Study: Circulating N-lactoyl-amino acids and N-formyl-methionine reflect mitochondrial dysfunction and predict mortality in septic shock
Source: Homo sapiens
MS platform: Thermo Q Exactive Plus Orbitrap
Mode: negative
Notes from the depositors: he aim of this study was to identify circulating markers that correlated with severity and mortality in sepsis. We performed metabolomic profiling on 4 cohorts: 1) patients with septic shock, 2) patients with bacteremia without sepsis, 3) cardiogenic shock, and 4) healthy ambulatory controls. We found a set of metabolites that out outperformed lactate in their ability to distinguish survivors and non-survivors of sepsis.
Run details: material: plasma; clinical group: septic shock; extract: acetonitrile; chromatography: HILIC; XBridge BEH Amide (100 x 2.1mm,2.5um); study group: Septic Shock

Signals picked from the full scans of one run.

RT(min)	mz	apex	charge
2.18	180.842	6.3e5	-
2.18	83.025	5.7e5	-
2.18	354.141	2.1e5	-
2.18	352.948	1.9e5	-
2.18	435.054	1.6e5	3
2.18	455.069	1.3e5	-
2.18	140.919	1.2e5	-
2.18	563.347	1.2e5	-
2.18	288.114	9.5e4	-
2.18	198.114	9.0e4	-
2.18	398.227	8.6e4	-
2.18	184.070	7.7e4	-
2.20	100.004	5.3e5	-
2.20	336.160	3.5e5	-
2.20	347.171	3.4e5	1
2.20	331.130	2.4e5	-
2.20	392.995	1.6e5	-
2.20	142.917	1.3e5	-
2.20	197.057	1.2e5	-
2.20	473.001	1.2e5	-
2.20	317.115	1.2e5	-
2.20	391.986	1.2e5	-
2.20	165.127	1.1e5	-
2.20	390.997	1.1e5	-
2.20	467.156	1.1e5	-
2.20	389.989	1.1e5	-
2.20	354.384	1.0e5	-
2.20	257.078	9.8e4	-
2.20	179.844	8.6e4	-
2.20	146.090	7.9e4	-
2.20	255.114	7.7e4	-
2.20	218.082	7.3e4	-
2.20	230.977	7.0e4	-
2.22	157.087	7.5e5	1
2.22	449.082	4.6e5	1
2.22	113.061	2.7e5	-
2.22	390.979	2.7e5	-
2.22	388.982	2.4e5	-
2.22	133.051	1.6e5	-
2.22	449.254	1.2e5	-
2.22	296.114	9.0e4	-
2.22	481.313	7.6e4	-
2.22	365.124	7.4e4	-
2.22	232.975	7.4e4	-
2.24	147.066	1.2e6	1
2.24	183.066	5.5e5	-
2.24	132.067	4.9e5	-
2.24	311.223	4.5e5	1
2.24	88.292	3.6e5	-
2.24	193.072	2.2e5	-
2.24	537.331	2.0e5	-
2.24	361.223	1.2e5	-
2.24	501.235	1.1e5	-
2.24	505.220	1.1e5	-
2.24	140.986	8.6e4	-
2.24	396.075	8.4e4	-
2.24	404.976	7.5e4	-
2.24	127.015	5.5e4	-
2.25	254.623	1.2e6	2
2.25	554.346	1.1e6	1
2.25	78.595	9.4e5	-
2.25	132.075	6.2e5	-
2.25	345.155	6.1e5	-
2.25	352.942	4.2e5	-
2.25	435.163	3.9e5	-
2.25	199.134	3.8e5	-
2.25	729.311	3.2e5	1
2.25	111.020	3.2e5	-
2.25	394.077	2.3e5	-
2.25	78.593	1.8e5	-
2.25	747.242	1.6e5	-
2.25	437.143	1.6e5	-
2.25	581.365	1.5e5	-
2.25	194.057	1.4e5	-
2.25	179.071	9.5e4	-
2.25	163.113	9.5e4	-
2.25	335.151	9.4e4	-
2.25	524.278	8.9e4	-
2.25	298.184	8.6e4	-
2.25	293.106	7.6e4	-
2.25	492.143	7.4e4	-
2.25	91.056	7.3e4	-
2.27	218.046	1.3e6	1
2.27	78.706	3.4e5	-
2.27	578.346	3.3e5	-
2.27	255.631	2.9e5	-
2.27	353.197	2.4e5	-
2.27	390.141	2.1e5	-
2.27	113.036	1.9e5	-
2.27	848.493	1.4e5	1
2.27	106.044	1.2e5	-
2.27	605.334	1.1e5	1
2.27	347.207	6.3e4	-
2.27	874.508	6.2e4	-
2.27	316.014	5.9e4	-
2.29	453.086	3.3e5	-
2.29	413.182	3.1e5	1
2.29	673.308	3.1e5	1
2.29	572.214	2.9e5	1
2.29	438.177	2.6e5	-
